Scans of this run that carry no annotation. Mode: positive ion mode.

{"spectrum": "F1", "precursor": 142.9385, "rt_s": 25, "mz_array": [55.0546,55.9347,56.9651,60.9509,68.0498,69.0701,72.0810,78.9611,82.9449,83.0492,90.9477,95.0181,96.9714,97.0285,97.0653,97.0760,101.0082,101.0248,101.0707,101.9770,102.0217,115.0239,118.9907,119.0189,119.9876,120.0198,124.0758,124.9377,125.0235,128.9505,133.0342,137.0292,137.9981,140.0022,141.0009,142.9380], "intensity_array": [2,6,4,34,1,3,3,3,1,2,1,1,2,2,6,24,12,2,2,9,3,3,1,39,98,4,1,2,2,6,2,4,100,2,1,3]}

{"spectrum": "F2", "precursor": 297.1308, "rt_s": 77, "mz_array": [163.0527,206.1793,297.1313], "intensity_array": [6,7,100]}

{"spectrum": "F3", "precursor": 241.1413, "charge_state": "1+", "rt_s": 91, "mz_array": [99.0441,102.1203,104.9578,137.0939,181.0850,241.1408], "intensity_array": [12,6,6,7,7,100]}

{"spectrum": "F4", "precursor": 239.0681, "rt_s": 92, "mz_array": [95.0491,98.0602,154.0861,179.1054], "intensity_array": [18,28,100,14]}

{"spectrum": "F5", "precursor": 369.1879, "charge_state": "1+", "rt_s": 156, "mz_array": [252.1460,293.2662,351.1765,351.2142,369.1867], "intensity_array": [2,2,7,32,100]}

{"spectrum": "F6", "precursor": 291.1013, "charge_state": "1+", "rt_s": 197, "mz_array": [81.0700,83.0492,93.0699,95.0490,95.0854,97.0646,99.0440,105.0697,107.0854,109.0647,109.1014,111.0803,119.0854,121.0646,121.1012,123.0800,125.0959,133.1011,135.0805,137.0962,145.1008,147.0802,149.0959,163.1116,171.1167,187.1113,189.1273,197.0592,205.1224,233.1536,235.1122,245.0954,263.1064,273.0908,273.1490,273.1845], "intensity_array": [11,7,8,7,9,7,18,8,9,14,8,7,10,7,9,14,9,10,15,7,12,8,13,26,7,14,9,11,25,11,7,20,100,15,9,17]}

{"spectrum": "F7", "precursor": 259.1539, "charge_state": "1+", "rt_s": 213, "mz_array": [55.0546,57.0339,67.0545,69.0701,79.0543,81.0700,83.0492,85.0648,93.0698,95.0854,97.0648,97.1011,105.0697,107.0856,111.1168,119.0855,121.1011,125.0957,131.0855,139.1116,149.0961,157.1013,157.1218,159.1162,167.1065,171.1166,173.0957,173.1324,185.1169,199.1109,199.1470,201.1635,203.1275,215.1272,241.1583,259.1510], "intensity_array": [8,21,13,39,12,40,9,4,27,20,18,23,4,12,15,6,87,3,11,100,13,8,5,6,7,6,5,7,13,5,8,3,88,10,5,67]}

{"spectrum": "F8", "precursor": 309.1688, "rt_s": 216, "mz_array": [71.0493,81.0700,83.0493,93.0698,95.0493,95.0854,97.0648,99.0439,99.0804,107.0854,109.0646,109.1013,111.0802,113.0597,119.0854,121.0647,121.1011,123.0802,125.0960,127.0754,127.1116,135.0803,139.0752,145.1011,149.0959,153.0909,161.0958,163.1115,165.0911,193.1219,205.1218,273.1487,273.1839,291.1585,291.1949,309.1669], "intensity_array": [13,14,8,15,9,13,9,21,12,15,16,9,9,8,9,9,18,13,14,12,12,11,25,11,11,8,8,12,11,10,15,10,10,14,23,100]}

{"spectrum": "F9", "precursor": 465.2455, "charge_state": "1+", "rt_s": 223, "mz_array": [53.9031,107.0490,123.0421,151.0731,163.0725,165.0899,195.0989,251.1246,323.1467,333.2065,447.2322], "intensity_array": [11,18,16,51,22,14,34,100,20,15,32]}

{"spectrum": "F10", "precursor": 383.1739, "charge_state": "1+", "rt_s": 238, "mz_array": [56.9653,71.0495,81.0700,83.0492,93.0697,95.0492,95.0855,97.0648,99.0439,107.0854,109.0648,109.1012,121.1009,123.0413,125.0958,135.0802,147.1164,149.0958,185.0848,201.0802,203.0952,209.1158,211.0634,221.1060,229.0746,247.0851,252.0912,265.0956,270.1015,365.1955], "intensity_array": [3,1,1,1,2,1,2,1,2,1,2,1,1,1,2,2,1,2,5,2,23,1,5,8,58,100,1,7,1,3]}

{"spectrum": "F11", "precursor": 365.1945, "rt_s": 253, "mz_array": [69.0337,71.0493,81.0699,83.0491,85.0649,93.0697,95.0491,95.0855,97.0648,99.0440,107.0853,109.0647,111.0805,119.0854,121.1009,123.0803,125.0958,127.1120,135.0805,137.0961,147.0804,147.1168,149.0957,151.1111,155.1062,159.1167,163.1113,165.1271,177.0908,191.1063,209.1161,261.1482,329.2098,347.1827,347.2216,365.1923], "intensity_array": [6,6,7,5,5,9,7,8,5,13,11,9,8,6,6,10,9,14,8,6,5,9,8,7,7,6,7,11,8,5,6,6,7,12,11,100]}

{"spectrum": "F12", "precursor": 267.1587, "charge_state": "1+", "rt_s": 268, "mz_array": [69.0700,81.0336,81.0700,83.0855,93.0699,95.0491,95.0855,97.0648,99.0441,99.0803,101.0596,105.0700,107.0854,109.0647,109.1012,111.0803,119.0853,121.1010,123.0803,125.0597,133.1011,145.1007,147.1165,149.0961,151.1115,163.1113,167.1064,171.1166,189.1277,191.1065,207.1375,209.1169,231.1379,249.1481,249.1854,267.1564], "intensity_array": [11,9,17,8,16,9,17,13,19,11,9,9,17,10,10,12,14,18,15,16,15,12,14,17,8,14,11,9,13,17,13,100,17,29,10,61]}

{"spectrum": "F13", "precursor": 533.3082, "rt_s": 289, "mz_array": [52.8931,60.9220,85.0646,99.0439,107.0856,125.0960,135.0801,139.1494,165.0894,173.1351,201.0894,219.9039,221.1546,283.1454,333.1655,333.2027,349.1971,367.9034,454.8522,475.2664,533.3095], "intensity_array": [5,6,8,9,9,11,8,8,8,7,7,7,7,7,8,11,11,8,7,9,100]}

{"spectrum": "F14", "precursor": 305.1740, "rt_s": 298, "mz_array": [67.0545,71.0494,71.0859,81.0700,93.0698,95.0490,95.0853,99.0441,99.0804,105.0699,107.0854,109.0647,109.1010,111.0803,119.0854,121.1011,127.1114,131.0856,133.1011,135.0804,135.1170,141.0546,145.1013,149.0960,149.1324,155.1064,161.0962,163.1117,175.1115,203.1430,205.1221,245.1535,259.1696,287.1639,287.1995,305.1726], "intensity_array": [15,20,18,30,34,25,27,36,14,21,38,29,18,16,30,25,20,15,20,38,29,24,24,18,14,15,19,14,17,22,21,100,21,49,19,99]}

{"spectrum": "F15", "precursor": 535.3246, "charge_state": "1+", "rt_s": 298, "mz_array": [79.0546,81.0699,85.0651,93.0698,107.0854,109.0648,111.0804,119.0855,121.1011,123.0420,123.0802,125.0958,127.1115,133.1014,135.0805,145.1013,151.1473,153.0911,163.1113,216.0311,235.0978,309.1667,327.8612,335.1829,374.3730,393.2238,527.8009,535.3256], "intensity_array": [8,13,7,6,11,10,8,7,8,8,6,22,10,14,9,8,6,8,7,7,6,6,7,9,7,8,7,100]}

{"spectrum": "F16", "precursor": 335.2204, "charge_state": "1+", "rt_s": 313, "mz_array": [67.0545,71.0857,81.0701,85.0647,93.0700,95.0492,95.0855,97.0647,99.0802,105.0331,105.0699,107.0853,109.0647,109.1012,111.0804,119.0855,121.1012,123.0801,125.0959,127.1114,131.0853,133.1010,135.0803,139.0755,145.1010,147.1166,149.0958,151.1116,161.0961,163.0754,163.1117,191.1061,271.1693,289.1793,317.2099,335.2191], "intensity_array": [4,4,8,4,7,4,9,5,5,7,5,8,5,5,4,5,6,8,6,4,5,5,4,4,7,4,6,4,4,8,8,6,5,7,11,100]}

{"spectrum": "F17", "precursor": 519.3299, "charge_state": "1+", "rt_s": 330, "mz_array": [62.9057,67.0543,69.0335,81.0703,93.0699,95.0492,95.0857,107.0854,109.1008,111.0805,119.0850,121.0650,125.0959,131.0676,133.1009,135.0804,147.1168,149.0956,151.1125,161.0954,163.1111,181.1217,183.0306,231.1384,351.2253,461.2884,501.3242,519.3361], "intensity_array": [5,6,6,7,13,9,9,11,9,6,7,6,17,7,10,13,9,9,7,7,8,7,6,7,7,9,7,100]}

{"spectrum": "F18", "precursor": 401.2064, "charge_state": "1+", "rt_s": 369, "mz_array": [83.0857,95.0855,107.0857,114.0916,121.1014,149.0960,215.0075,271.0706,282.2790,289.0814,345.1435,383.2550,401.2061], "intensity_array": [1,1,1,1,1,1,1,4,84,3,17,1,100]}

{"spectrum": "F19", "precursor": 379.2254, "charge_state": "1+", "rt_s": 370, "mz_array": [55.0182,57.0699,81.0696,95.0854,125.0953,175.0154,193.0258,209.1176,249.0883,267.1006,305.1512,323.1615,361.2401], "intensity_array": [3,2,1,1,1,100,26,2,26,1,6,4,1]}

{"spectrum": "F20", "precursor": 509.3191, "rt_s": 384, "mz_array": [55.0548,57.0702,93.0693,95.0854,107.0855,109.1006,110.9477,121.1010,125.0956,155.1059,235.2081,509.3197], "intensity_array": [7,6,7,14,7,8,6,8,11,7,6,100]}

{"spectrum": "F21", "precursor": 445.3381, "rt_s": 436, "mz_array": [123.0051,177.0285,179.0677,202.9708,213.0284,215.0428,231.0391,233.0557,233.0902,241.0244,259.0340,277.0445,287.1014,289.1169,315.0964,333.1072,343.1642,345.1801,371.1590,389.1694,390.1732,445.3388], "intensity_array": [5,21,94,4,3,2,12,2,4,4,86,5,29,3,100,31,33,8,23,98,3,52]}

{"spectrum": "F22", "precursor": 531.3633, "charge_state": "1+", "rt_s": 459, "mz_array": [79.0544,81.0697,233.1147,235.1306,317.8862,319.2241,321.2398,339.2506,531.3708], "intensity_array": [3,4,100,13,3,29,43,8,98]}

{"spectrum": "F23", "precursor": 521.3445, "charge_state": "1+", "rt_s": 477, "mz_array": [55.0547,67.0545,79.0544,81.0700,91.0793,93.0697,95.0853,97.0651,97.1011,105.0688,109.1011,147.1168,184.0419,211.0944,215.1360,224.9487,261.0527], "intensity_array": [30,33,62,84,25,29,67,29,42,31,65,36,28,100,33,35,29]}

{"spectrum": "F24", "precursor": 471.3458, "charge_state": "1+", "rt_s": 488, "mz_array": [69.0701,81.0699,83.0855,95.0856,104.8577,107.0853,109.1013,125.0960,147.1167,159.1158,163.1098,201.1647,201.8901,244.9650,471.3526], "intensity_array": [11,7,7,9,6,11,10,11,7,8,7,6,6,6,100]}

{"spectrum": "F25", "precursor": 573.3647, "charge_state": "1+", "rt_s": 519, "mz_array": [57.0702,64.0958,67.9951,81.0703,93.0698,95.0493,139.0389,165.0181,167.0336,183.0285,193.0128,211.0241,239.0189,257.0291,296.0688,313.0900], "intensity_array": [2,2,2,3,3,3,3,15,6,16,3,16,5,100,3,6]}

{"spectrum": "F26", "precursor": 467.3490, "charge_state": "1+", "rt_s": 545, "mz_array": [57.0704,58.9461,59.0231,67.0546,67.9780,81.0701,95.0855,99.0443,109.1011,339.9732,467.3535], "intensity_array": [8,5,6,7,7,13,12,8,15,8,100]}

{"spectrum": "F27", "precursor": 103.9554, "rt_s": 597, "mz_array": [50.5338,58.0656,60.1420,62.9295,63.8428,99.6254], "intensity_array": [4,10,4,100,4,5]}

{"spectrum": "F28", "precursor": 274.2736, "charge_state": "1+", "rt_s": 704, "mz_array": [54.3687,126.5831,137.2832,156.2623,238.4852,256.2631,274.2737], "intensity_array": [5,8,6,6,7,12,100]}

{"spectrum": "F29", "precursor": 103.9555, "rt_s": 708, "mz_array": [58.0656,60.0812,62.9294,103.9555], "intensity_array": [4,10,100,2]}

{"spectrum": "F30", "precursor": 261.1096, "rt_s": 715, "mz_array": [51.8665,59.5168,64.4130,75.2771,90.9767,151.7468,248.4995,261.1082], "intensity_array": [10,11,10,12,43,13,15,100]}

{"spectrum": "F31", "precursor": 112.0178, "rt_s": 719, "mz_array": [70.9421,71.9405,72.9373,79.9967,88.0042,88.9524,89.0019,89.9508,97.0095,98.0072,106.9629,107.0123], "intensity_array": [100,6,1,1,6,56,50,1,3,26,14,1]}

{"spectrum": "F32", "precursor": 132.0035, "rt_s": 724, "mz_array": [60.0812,62.9295,72.9374,73.0287,80.9929,88.0043,89.0020,90.9033,90.9477,97.0093,98.0072,99.0033,100.0241,103.9555,108.9139,108.9582,113.9637,115.9641,116.9718,117.9595,121.9661,122.0192,126.9242,132.0037], "intensity_array": [2,32,100,5,2,25,14,28,56,16,6,26,2,3,4,13,60,5,1,2,27,52,2,1]}

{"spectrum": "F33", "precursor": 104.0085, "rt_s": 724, "mz_array": [58.0656,60.9869,62.9295,78.9972,97.0076,99.0032], "intensity_array": [18,8,50,16,100,7]}

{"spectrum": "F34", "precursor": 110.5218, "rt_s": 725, "mz_array": [67.9352,68.9353,68.9430,69.9337,72.9374,77.9989,87.0041,88.0042,90.9477,96.0093,97.0095,105.0033,108.9582], "intensity_array": [1,3,2,1,6,15,100,11,5,7,4,1,2]}

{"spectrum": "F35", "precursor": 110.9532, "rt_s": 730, "mz_array": [51.9405,55.0546,55.9347,56.9653,67.9352,68.9352,68.9431,69.9337,70.9421,72.9373,73.9378,77.9988,78.9989,87.0041,88.0042,88.9524,90.9476,91.9483,96.0094,97.0095,98.9612,99.0134,106.0149,106.9627,108.9583], "intensity_array": [9,2,1,1,7,1,2,18,13,4,1,5,1,44,100,9,4,1,5,59,1,3,4,1,2]}

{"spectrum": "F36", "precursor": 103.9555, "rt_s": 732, "mz_array": [58.0656,60.9868,62.9294,78.9972,97.0076,99.0033], "intensity_array": [19,6,17,15,100,7]}

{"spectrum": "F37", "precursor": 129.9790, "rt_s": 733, "mz_array": [57.0705,59.9307,60.9580,61.9282,68.9524,70.9420,71.9296,72.9374,77.9989,78.9972,84.0444,84.0808,86.0065,87.0041,88.9081,88.9526,89.9400,90.9479,95.0117,96.0093,97.0076,105.0142,106.9628,107.9504,111.9684,113.9637,118.9674,120.0236,125.9610,129.9791], "intensity_array": [1,1,1,1,1,13,3,3,11,3,2,5,7,100,2,21,3,1,2,18,24,1,6,5,9,24,4,8,5,5]}

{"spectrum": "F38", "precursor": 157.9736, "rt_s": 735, "mz_array": [55.9349,78.9972,97.0076,102.0916,103.9846,106.9919,111.9684,112.1120,116.9617,117.0710,125.0025,127.0093,128.9502,129.9788,134.9724,135.9462], "intensity_array": [3,11,38,4,3,49,7,3,4,3,100,3,4,4,4,3]}

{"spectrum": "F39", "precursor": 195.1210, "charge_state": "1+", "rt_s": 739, "mz_array": [50.0242,64.9776,76.9059,84.9598,102.9703,113.9637,135.0442,136.0475,195.1208], "intensity_array": [7,12,7,47,15,7,17,41,100]}

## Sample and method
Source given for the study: environmental samples
Instrument: Q Exactive
Method: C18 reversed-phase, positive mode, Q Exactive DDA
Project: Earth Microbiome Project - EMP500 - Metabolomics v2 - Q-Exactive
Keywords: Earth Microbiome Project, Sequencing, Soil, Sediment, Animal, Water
